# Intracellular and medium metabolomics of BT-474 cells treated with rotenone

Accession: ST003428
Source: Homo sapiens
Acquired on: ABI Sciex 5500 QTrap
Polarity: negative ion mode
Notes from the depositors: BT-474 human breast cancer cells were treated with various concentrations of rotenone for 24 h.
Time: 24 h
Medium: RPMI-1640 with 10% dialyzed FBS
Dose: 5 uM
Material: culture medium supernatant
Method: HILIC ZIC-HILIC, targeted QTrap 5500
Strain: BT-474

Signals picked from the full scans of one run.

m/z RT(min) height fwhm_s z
253.217 1.32 3.3e4 11 -
269.249 1.34 9.9e3 15 -
255.230 1.35 1.9e5 12 -
227.202 1.42 6.2e3 19 -
88.052 2.55 2.6e4 6 -
73.030 2.68 5.7e4 11 -
78.960 3.97 4.3e2 10 -
78.960 4.11 3.1e2 6 -
147.045 4.12 4.3e2 5 -
78.960 4.29 3.7e2 6 -
78.960 4.35 2.5e2 3 -
78.960 4.55 3.7e2 3 -
78.960 4.95 3.7e2 8 -
88.040 5.11 9.0e3 103 -
78.960 5.17 4.1e2 7 -
78.960 5.19 7.4e2 4 -
408.011 5.53 9.9e1 9 -
78.960 5.59 5.1e2 4 -
78.960 5.68 4.3e2 5 -
78.960 5.80 4.1e2 4 -
78.960 5.87 4.0e2 4 -
99.009 5.94 2.2e3 17 -
128.035 6.03 5.5e2 19 -
102.056 6.11 6.2e3 8 -
78.960 6.13 5.1e2 5 -
78.960 6.25 8.2e2 6 -
88.040 6.31 6.7e3 10 -
78.960 6.31 4.0e2 13 -
88.040 6.33 7.5e3 7 -
128.035 6.33 9.8e2 6 -
78.960 6.41 1.0e3 10 -
88.040 6.44 6.7e3 14 -
79.957 6.46 1.0e3 6 -
102.056 6.47 4.0e3 3 -
88.040 6.52 6.0e3 6 -
99.009 6.52 2.5e3 15 -
120.012 6.57 9.6e3 32 -
88.040 6.65 4.5e3 4 -
71.014 6.67 5.1e4 5 -
88.040 6.67 7.5e3 10 -
128.035 6.72 3.3e2 8 -
71.014 6.74 4.6e4 4 -
71.014 6.81 4.9e4 4 -
120.012 6.81 2.6e4 4 -
87.009 6.81 2.9e3 338 -
74.007 6.82 1.4e3 4 -
88.040 6.91 7.7e3 10 -
102.056 6.91 2.2e3 13 -
88.040 6.94 5.8e3 6 -
73.033 7.06 1.1e4 180 -
71.014 7.08 5.2e4 4 -
74.007 7.15 1.4e3 6 -
99.009 7.17 3.4e3 6 -
71.014 7.22 6.9e4 11 -
88.040 7.24 5.7e3 11 -
78.960 7.24 6.1e2 12 -
71.014 7.29 4.6e4 5 -
74.007 7.31 9.9e2 5 -
408.011 7.42 2.5e2 8 -
74.007 7.64 8.1e2 8 -
408.011 7.70 6.3e1 15 -
115.004 7.75 1.4e4 58 -
71.014 7.80 5.4e4 44 -
120.012 7.84 2.5e3 6 -
88.040 7.87 6.6e3 63 -
99.009 8.16 2.2e3 24 -
71.014 8.31 5.5e4 30 -
111.009 10.21 1.4e4 145 -
173.009 10.51 3.3e3 154 -
156.078 12.79 6.2e2 26 -
131.083 12.81 9.3e3 27 -
156.078 13.82 1.4e2 3 -
156.078 13.97 1.3e2 1 -
156.078 14.30 1.4e2 9 -
156.078 14.42 1.5e2 4 -
156.078 14.83 1.0e2 2 -
156.078 15.44 1.0e2 3 -
156.078 15.50 7.6e1 2 -
156.078 15.67 7.6e1 3 -
156.078 15.75 9.6e1 2 -
156.078 15.92 8.0e1 4 -
156.078 16.24 7.2e1 2 -
156.078 16.33 8.0e1 6 -
156.078 16.60 7.6e1 2 -
156.078 16.73 8.4e1 4 -
